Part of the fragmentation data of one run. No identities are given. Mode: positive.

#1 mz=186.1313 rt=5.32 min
mz | norm. int.
:--- | :---
89.0406 | 80
95.0152 | 84
108.0505 | 73
135.9397 | 105
145.1013 | 84
146.1015 | 73
146.9895 | 84
147.0945 | 44
162.1079 | 80
163.1149 | 1000
164.0427 | 127
164.0616 | 87
181.1262 | 171
181.9566 | 189
182.9926 | 87
186.1329 | 309

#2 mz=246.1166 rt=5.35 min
mz | norm. int.
:--- | :---
84.9637 | 78
86.9896 | 62
97.1056 | 150
100.9884 | 59
115.0348 | 165
142.1277 | 140
160.0471 | 106
163.1151 | 65
166.1255 | 59
173.0257 | 69
187.0284 | 56
189.0574 | 90
200.1136 | 59
202.1069 | 65
218.1183 | 34
228.1077 | 240
229.0846 | 34
243.0993 | 65
246.1157 | 1000

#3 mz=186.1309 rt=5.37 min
mz | norm. int.
:--- | :---
75.0252 | 125
76.0237 | 134
77.0048 | 107
83.0836 | 111
93.0714 | 157
121.0293 | 162
127.0921 | 278
131.0019 | 134
137.0544 | 116
143.9629 | 79
143.9994 | 153
145.1057 | 426
145.9991 | 157
146.9940 | 139
149.0088 | 167
161.9926 | 88
163.0055 | 139
163.1164 | 1000
164.1186 | 472
177.0743 | 111
181.1251 | 384
182.1305 | 56
183.1182 | 125
186.1301 | 546

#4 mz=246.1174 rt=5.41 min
mz | norm. int.
:--- | :---
80.9459 | 54
82.0429 | 92
127.0040 | 115
131.9934 | 44
134.0235 | 105
141.0007 | 95
142.1156 | 81
147.0043 | 47
154.1200 | 190
165.0181 | 68
173.0277 | 186
175.0426 | 61
188.0737 | 81
191.0326 | 98
195.0161 | 78
200.1135 | 241
204.9297 | 102
208.9950 | 78
213.0857 | 68
218.1158 | 78
223.0471 | 64
225.0748 | 166
246.1164 | 1000

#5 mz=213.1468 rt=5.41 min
mz | norm. int.
:--- | :---
84.9585 | 50
125.9548 | 120
133.1024 | 67
148.0612 | 87
149.9356 | 57
162.0072 | 84
166.1344 | 97
176.0131 | 84
183.0033 | 60
185.9978 | 67
187.0088 | 90
190.9650 | 80
213.1463 | 1000

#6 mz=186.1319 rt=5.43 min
mz | norm. int.
:--- | :---
83.0792 | 68
85.0271 | 78
89.0409 | 111
97.1014 | 55
127.0424 | 111
127.0935 | 127
143.9515 | 68
145.1056 | 205
161.0144 | 78
163.0665 | 78
163.1153 | 1000
164.0607 | 101
164.1156 | 137
164.9842 | 59
165.1171 | 78
175.0771 | 88
181.1255 | 427
186.1323 | 563

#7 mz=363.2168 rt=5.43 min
mz | norm. int.
:--- | :---
116.0619 | 98
121.0610 | 106
123.0775 | 91
130.0232 | 113
131.0014 | 87
147.1112 | 102
149.0134 | 125
155.9138 | 158
161.0952 | 83
163.1116 | 102
171.1095 | 102
173.0903 | 87
177.0918 | 109
185.1051 | 125
197.9968 | 106
206.0756 | 91
210.1393 | 91
219.1350 | 91
220.0788 | 102
223.1478 | 98
224.0444 | 98
224.9663 | 83
226.1335 | 125
228.1500 | 98
242.1661 | 87
246.1671 | 98
247.9860 | 87
263.0210 | 117
263.0875 | 94
268.0277 | 132
295.0005 | 117
344.1425 | 94
345.2025 | 91
361.1576 | 128
361.2008 | 143
363.2152 | 1000

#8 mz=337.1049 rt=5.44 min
mz | norm. int.
:--- | :---
119.0012 | 29
130.0434 | 25
132.0087 | 22
149.0113 | 25
151.0086 | 43
167.0240 | 24
184.0594 | 34
195.0875 | 29
205.2066 | 25
213.1197 | 35
219.9854 | 25
222.9353 | 27
233.0323 | 33
234.1525 | 23
235.0209 | 29
239.0490 | 27
255.1044 | 24
260.1090 | 39
263.2906 | 26
265.0758 | 26
265.9974 | 40
266.9934 | 33
269.0112 | 37
276.9899 | 31
292.1127 | 39
310.0514 | 26
312.9031 | 20
317.0192 | 36
319.2657 | 23
321.3022 | 35
325.0926 | 25
335.1172 | 21
335.1532 | 23
335.2192 | 33
335.2675 | 39
337.1050 | 1000

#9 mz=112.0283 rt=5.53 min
mz | norm. int.
:--- | :---
75.0087 | 79
84.0161 | 87
88.0225 | 87
89.0006 | 60
90.0156 | 76
93.0195 | 274
99.0179 | 215
100.0271 | 57
112.0279 | 1000

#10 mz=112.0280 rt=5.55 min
mz | norm. int.
:--- | :---
83.9747 | 61
84.0136 | 61
88.0233 | 101
88.9529 | 41
93.0205 | 295
95.0841 | 50
97.0049 | 74
99.0240 | 149
100.0140 | 77
112.0283 | 1000

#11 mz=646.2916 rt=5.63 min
mz | norm. int.
:--- | :---
500.2132 | 64
518.2250 | 82
519.2275 | 38
536.2342 | 106
554.2482 | 1000
555.2490 | 267
556.2499 | 84
558.2311 | 43
572.2567 | 99

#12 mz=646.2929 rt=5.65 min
mz | norm. int.
:--- | :---
518.2206 | 72
536.2385 | 100
554.2469 | 1000
555.2473 | 270
556.2455 | 100
572.2599 | 149
573.2604 | 42
646.2878 | 74

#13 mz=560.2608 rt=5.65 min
mz | norm. int.
:--- | :---
99.9866 | 42
127.1049 | 62
128.9410 | 33
169.0171 | 29
226.0175 | 30
229.1565 | 29
240.0007 | 29
243.1827 | 36
283.2036 | 29
319.2443 | 29
322.0896 | 33
337.2526 | 30
345.2218 | 32
388.1429 | 36
396.2555 | 30
413.1770 | 29
418.1490 | 29
457.3113 | 48
466.1702 | 37
467.5723 | 29
480.2726 | 32
490.2075 | 44
506.2227 | 39
512.1329 | 39
523.2318 | 37
524.2123 | 80
539.2253 | 35
540.2273 | 43
543.2405 | 35
552.7521 | 42
554.2554 | 129
556.2283 | 32
557.2194 | 68
557.7406 | 43
558.2356 | 118
560.2640 | 1000

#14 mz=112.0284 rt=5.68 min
mz | norm. int.
:--- | :---
84.0121 | 59
90.0152 | 96
93.0197 | 323
97.0051 | 73
97.0214 | 104
99.0193 | 348
101.9371 | 37
112.0271 | 1000

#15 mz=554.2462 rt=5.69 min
mz | norm. int.
:--- | :---
102.0558 | 31
132.0492 | 31
145.0666 | 38
152.0690 | 31
185.0891 | 45
200.0787 | 34
222.9874 | 39
234.0003 | 32
263.0849 | 52
266.0348 | 40
296.9361 | 34
338.1250 | 45
378.0700 | 48
399.2033 | 34
406.2474 | 38
409.0804 | 52
425.5126 | 34
434.0762 | 34
450.9852 | 48
454.5230 | 35
474.1628 | 36
488.0988 | 38
500.2068 | 58
501.2188 | 62
502.2733 | 52
515.6672 | 31
516.2661 | 44
518.2312 | 62
519.1918 | 38
519.2260 | 62
520.2787 | 45
536.2407 | 181
536.3378 | 51
538.2764 | 104
546.7854 | 32
554.2433 | 1000

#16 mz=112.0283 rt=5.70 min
mz | norm. int.
:--- | :---
79.0163 | 42
88.0020 | 43
88.0232 | 41
93.0203 | 335
97.0081 | 26
99.0212 | 108
100.0127 | 53
103.0261 | 17
103.8791 | 33
106.0034 | 36
112.0288 | 1000

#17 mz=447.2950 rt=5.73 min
mz | norm. int.
:--- | :---
81.0343 | 34
115.1012 | 20
123.0841 | 19
124.1223 | 28
143.8686 | 25
147.1018 | 22
151.9729 | 25
166.9752 | 20
176.9206 | 19
190.9097 | 21
223.2063 | 28
231.0563 | 18
231.1359 | 21
245.0539 | 21
251.1642 | 17
274.9722 | 20
279.0876 | 22
299.0125 | 20
299.9108 | 34
303.9122 | 17
308.1183 | 25
309.2242 | 17
310.0227 | 29
318.9096 | 41
320.0561 | 27
323.0089 | 21
330.0268 | 22
331.2128 | 33
353.0082 | 22
359.9805 | 25
379.4375 | 26
384.2386 | 22
386.0577 | 21
403.8703 | 21
404.2256 | 19
447.2909 | 1000

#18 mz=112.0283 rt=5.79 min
mz | norm. int.
:--- | :---
75.0082 | 94
84.0117 | 65
88.0219 | 74
90.0163 | 80
90.9485 | 60
93.0197 | 585
97.0090 | 85
97.0277 | 80
99.0202 | 131
112.0291 | 1000

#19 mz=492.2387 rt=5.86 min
mz | norm. int.
:--- | :---
105.0014 | 32
106.0038 | 37
113.1276 | 33
144.0097 | 118
148.0406 | 98
149.0121 | 32
162.0196 | 33
216.0344 | 138
217.0382 | 37
234.0407 | 90
234.9868 | 35
257.9876 | 37
260.1694 | 65
271.1489 | 42
279.1852 | 34
317.0962 | 33
340.0516 | 30
346.1650 | 54
355.0035 | 35
363.1960 | 644
364.2001 | 93
365.1999 | 49
365.2453 | 46
377.0175 | 30
379.1101 | 32
383.2200 | 30
401.0460 | 37
417.2116 | 127
427.1125 | 37
436.9984 | 33
446.1085 | 35
448.0514 | 33
453.8524 | 36
458.0114 | 34
463.0169 | 30
492.2345 | 1000

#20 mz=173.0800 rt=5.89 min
mz | norm. int.
:--- | :---
84.9556 | 129
109.1003 | 78
115.0339 | 99
118.9980 | 151
126.0567 | 129
128.0096 | 138
131.9329 | 147
131.9914 | 134
148.9998 | 78
150.0137 | 496
173.0797 | 1000

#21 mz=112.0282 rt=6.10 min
mz | norm. int.
:--- | :---
79.0225 | 155
84.0154 | 139
90.0151 | 48
93.0049 | 96
93.0210 | 215
93.1280 | 60
97.0312 | 155
99.0211 | 179
109.0166 | 131
112.0286 | 1000

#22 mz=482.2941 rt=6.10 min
mz | norm. int.
:--- | :---
107.0908 | 103
121.0978 | 94
149.0712 | 124
149.0907 | 82
149.1300 | 106
159.1179 | 88
175.0033 | 88
175.1422 | 88
208.0621 | 158
215.1437 | 91
215.1849 | 352
240.0066 | 97
257.1950 | 85
266.9706 | 91
272.9334 | 91
279.0668 | 88
280.8906 | 91
284.9668 | 82
290.0617 | 97
296.9612 | 115
302.1493 | 94
308.2580 | 127
326.2543 | 94
390.9089 | 103
404.3137 | 88
412.0100 | 109
419.5076 | 85
443.2845 | 85
445.0064 | 115
445.1128 | 91
447.3439 | 88
464.2795 | 1000
465.2843 | 376
466.2886 | 200
467.3151 | 155
482.2921 | 327

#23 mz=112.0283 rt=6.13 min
mz | norm. int.
:--- | :---
79.0188 | 53
84.0163 | 93
90.0164 | 142
93.0190 | 309
106.9648 | 77
112.0296 | 1000

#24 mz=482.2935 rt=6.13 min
mz | norm. int.
:--- | :---
109.1040 | 51
117.0927 | 83
121.0666 | 45
126.0206 | 63
133.1039 | 57
135.1130 | 52
149.1316 | 65
171.1198 | 79
199.1469 | 76
201.1690 | 54
202.1673 | 74
206.9429 | 48
211.1496 | 42
215.1786 | 51
229.1567 | 42
257.1937 | 52
265.0634 | 60
266.9291 | 42
276.0656 | 58
288.1310 | 64
294.8844 | 42
339.2703 | 181
341.9629 | 57
343.1703 | 49
354.1835 | 52
381.1233 | 41
390.9996 | 45
408.1589 | 65
424.4608 | 52
434.0819 | 42
463.7285 | 42
464.2805 | 1000
465.2905 | 387
466.2871 | 93
480.3424 | 54
482.2969 | 151

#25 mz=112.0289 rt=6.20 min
mz | norm. int.
:--- | :---
84.0135 | 124
88.0179 | 77
93.0205 | 274
99.0216 | 243
100.0152 | 60
108.0112 | 71
110.0111 | 57
112.0291 | 1000

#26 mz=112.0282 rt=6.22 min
mz | norm. int.
:--- | :---
75.0122 | 74
79.0179 | 61
88.0235 | 74
88.9494 | 32
93.0208 | 372
99.0217 | 124
100.9932 | 53
102.0074 | 61
103.0249 | 95
104.0143 | 76
106.0180 | 78
112.0278 | 1000

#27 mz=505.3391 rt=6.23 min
mz | norm. int.
:--- | :---
78.0326 | 50
146.1083 | 60
162.0263 | 66
170.0297 | 68
184.9411 | 50
206.9651 | 81
209.0951 | 58
233.0169 | 58
259.1667 | 83
263.0592 | 43
280.9132 | 58
295.2365 | 48
307.0811 | 48
312.9870 | 81
318.1833 | 64
319.2981 | 52
334.1185 | 64
353.8555 | 68
367.0950 | 50
382.2190 | 64
384.8760 | 43
386.4278 | 43
403.9874 | 50
411.7151 | 60
419.1272 | 66
419.3048 | 46
439.3452 | 50
448.1075 | 58
448.3049 | 75
457.1475 | 50
487.2570 | 110
494.7498 | 62
496.1681 | 79
498.2913 | 62
503.3155 | 77
505.3345 | 1000

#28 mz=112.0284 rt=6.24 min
mz | norm. int.
:--- | :---
79.0178 | 64
88.0108 | 73
93.0203 | 569
97.0110 | 149
97.0267 | 147
99.0210 | 83
100.0146 | 52
100.0265 | 62
103.0231 | 66
106.0168 | 102
107.0175 | 71
109.0272 | 55
112.0285 | 1000

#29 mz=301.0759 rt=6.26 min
mz | norm. int.
:--- | :---
79.0579 | 76
126.0547 | 51
145.0990 | 54
147.0399 | 42
149.9918 | 90
163.0404 | 51
175.0415 | 61
182.9435 | 46
197.1210 | 54
208.0556 | 49
219.0143 | 51
231.1093 | 142
256.9870 | 37
258.0214 | 61
266.0131 | 49
274.9849 | 44
275.1964 | 34
283.2302 | 66
299.2182 | 68
301.0791 | 1000

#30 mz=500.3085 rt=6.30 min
mz | norm. int.
:--- | :---
88.0489 | 136
95.0770 | 122
133.9759 | 136
136.0634 | 202
160.1260 | 141
161.1304 | 141
175.1323 | 141
175.1500 | 155
181.1098 | 136
185.1391 | 141
195.0161 | 122
215.1839 | 141
229.1599 | 211
229.1973 | 211
237.0249 | 136
259.1682 | 131
276.9662 | 131
327.2714 | 174
328.8504 | 131
340.2197 | 155
342.2416 | 188
346.0037 | 164
361.3054 | 235
369.1975 | 136
392.9488 | 155
417.3446 | 460
461.2842 | 155
462.8672 | 146
464.2882 | 1000
464.4075 | 160
465.2968 | 183
466.2917 | 141
480.2799 | 225
498.0519 | 127
498.2004 | 150
498.3074 | 160

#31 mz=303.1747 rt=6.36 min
mz | norm. int.
:--- | :---
76.0198 | 55
112.0426 | 51
113.0600 | 1000
114.0621 | 51
133.0352 | 65
142.1577 | 128
143.1576 | 63
155.0904 | 46
156.1779 | 39
173.1321 | 89
175.1407 | 55
177.0337 | 41
184.1239 | 65
185.0953 | 58
187.0027 | 67
191.1028 | 58
200.1454 | 318
200.1608 | 289
201.0054 | 60
201.1559 | 82
222.9776 | 70
227.0635 | 36
228.1487 | 104
235.0734 | 65
248.0752 | 46
255.1083 | 55
268.9312 | 48
278.9510 | 46
286.1484 | 166
287.1422 | 89
294.9677 | 51
296.1045 | 58
300.9612 | 36
301.0797 | 39
301.2014 | 70
303.1728 | 769

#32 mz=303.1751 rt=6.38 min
mz | norm. int.
:--- | :---
83.0201 | 62
113.0595 | 1000
116.0186 | 44
116.0512 | 46
127.0729 | 54
129.0124 | 44
130.0492 | 103
131.0871 | 62
142.1596 | 89
154.1610 | 52
174.0140 | 72
177.0334 | 43
183.1257 | 48
200.1477 | 217
203.9383 | 54
207.0032 | 75
222.9851 | 44
228.1452 | 50
230.1278 | 41
232.2184 | 58
247.0672 | 54
256.0302 | 43
259.9898 | 46
260.9942 | 46
261.0212 | 54
265.0320 | 73
265.0883 | 41
267.9475 | 39
269.0206 | 46
274.9503 | 58
286.0177 | 68
286.1398 | 70
286.1583 | 95
291.0777 | 83
301.2088 | 48
303.1709 | 654

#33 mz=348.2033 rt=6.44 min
mz | norm. int.
:--- | :---
113.0603 | 1000
117.0885 | 44
140.0683 | 53
149.0138 | 135
151.1444 | 53
157.1218 | 79
161.0856 | 67
167.1090 | 42
184.9472 | 67
186.0914 | 47
193.0285 | 58
205.9851 | 70
218.9843 | 63
223.0207 | 63
240.0600 | 67
246.9992 | 47
247.2332 | 42
257.0071 | 40
275.9688 | 35
285.0109 | 51
293.2164 | 40
296.9817 | 40
303.1394 | 58
304.2404 | 47
311.1687 | 79
313.1511 | 42
316.9597 | 72
328.1613 | 44
331.1834 | 56
333.3090 | 51
339.1734 | 74
346.1767 | 63
346.2154 | 79
346.2787 | 56

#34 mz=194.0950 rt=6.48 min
mz | norm. int.
:--- | :---
82.0641 | 96
82.9406 | 54
83.0727 | 1000
84.0769 | 98
85.0836 | 66
100.0746 | 81
100.1069 | 79
112.0277 | 241
113.0305 | 170
121.0333 | 115
127.0732 | 57
130.9990 | 61
138.1252 | 219
147.0308 | 64
152.9811 | 47
156.0356 | 59
157.0784 | 147
166.0869 | 111
169.0423 | 54
170.0383 | 57
170.0952 | 71
179.0303 | 71
185.9956 | 57
194.0931 | 216

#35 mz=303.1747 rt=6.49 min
mz | norm. int.
:--- | :---
79.0533 | 29
81.0667 | 40
89.0608 | 32
112.0268 | 57
116.0535 | 37
124.1213 | 29
142.1386 | 39
142.1641 | 182
145.0497 | 54
157.0069 | 39
157.0779 | 44
170.9651 | 34
173.0417 | 34
177.0096 | 56
184.9840 | 35
199.1415 | 44
200.1472 | 273
200.1636 | 192
201.1516 | 86
202.0110 | 42
213.9744 | 39
216.9943 | 52
223.1192 | 47
231.9810 | 59
238.9807 | 34
239.0456 | 39
256.9926 | 40
257.0312 | 76
257.1673 | 42
266.9887 | 34
269.1363 | 34
283.0764 | 34
286.1468 | 94
287.1587 | 42
300.8840 | 34
303.1717 | 1000

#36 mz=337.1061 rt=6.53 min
mz | norm. int.
:--- | :---
80.9530 | 101
117.0724 | 34
149.0140 | 70
157.8286 | 119
167.0273 | 77
182.9623 | 95
193.0363 | 31
209.0307 | 49
210.8877 | 34
233.0820 | 62
242.9238 | 82
255.1593 | 59
257.0123 | 82
263.0084 | 54
289.9233 | 46
299.8679 | 67
304.0265 | 46
317.2154 | 93
318.2169 | 62
326.1768 | 52
335.2003 | 62
337.1080 | 1000

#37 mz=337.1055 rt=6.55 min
mz | norm. int.
:--- | :---
108.9715 | 44
115.0723 | 57
125.0394 | 76
141.0718 | 88
175.0242 | 76
186.0090 | 95
188.0568 | 50
200.9947 | 82
222.9372 | 57
249.0601 | 101
250.9191 | 63
250.9928 | 60
258.9150 | 38
262.9986 | 126
263.0435 | 69
271.9918 | 73
276.8041 | 63
278.9504 | 120
287.0383 | 63
291.1149 | 76
299.1208 | 104
300.9669 | 69
314.8730 | 57
318.1814 | 60
327.1262 | 73
335.1825 | 54
335.2118 | 50
335.2621 | 63
335.2901 | 79
337.1065 | 1000

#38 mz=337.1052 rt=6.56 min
mz | norm. int.
:--- | :---
97.0641 | 86
115.0337 | 71
131.0867 | 48
132.1595 | 78
149.0092 | 109
159.0002 | 58
159.0796 | 68
167.0068 | 51
177.0982 | 71
178.9492 | 86
187.1196 | 86
193.9742 | 58
194.1957 | 53
201.1326 | 53
209.0270 | 33
242.9494 | 45
252.8595 | 48
260.9853 | 78
270.9691 | 43
289.1018 | 78
319.2866 | 30
335.1669 | 71
335.1927 | 93
335.2249 | 109
337.1073 | 1000

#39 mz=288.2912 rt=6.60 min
mz | norm. int.
:--- | :---
80.9478 | 15
85.1051 | 29
106.0868 | 132
108.0918 | 25
109.0894 | 32
113.0649 | 17
149.0171 | 20
166.9766 | 17
184.0730 | 44
187.8816 | 18
199.0236 | 40
222.0106 | 23
229.0859 | 14
231.0209 | 24
232.1372 | 19
233.0483 | 24
241.9929 | 33
250.9626 | 36
257.1490 | 21
276.0531 | 16
288.2921 | 1000

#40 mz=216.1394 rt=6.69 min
mz | norm. int.
:--- | :---
84.9578 | 108
95.0513 | 88
95.0868 | 108
117.0684 | 88
144.0803 | 61
160.0755 | 138
172.0713 | 64
177.0057 | 74
178.0801 | 77
181.0809 | 172
188.1049 | 61
193.0028 | 104
195.1133 | 115
216.1416 | 1000

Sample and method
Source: Mus musculus
Acquired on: Bruker impact HD (Q-TOF)
Preparation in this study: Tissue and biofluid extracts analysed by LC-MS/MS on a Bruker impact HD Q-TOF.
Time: embryonic day 17.5
Material: fetal liver
Treatment: poly(I:C) (maternal immune stimulation)
Dataset: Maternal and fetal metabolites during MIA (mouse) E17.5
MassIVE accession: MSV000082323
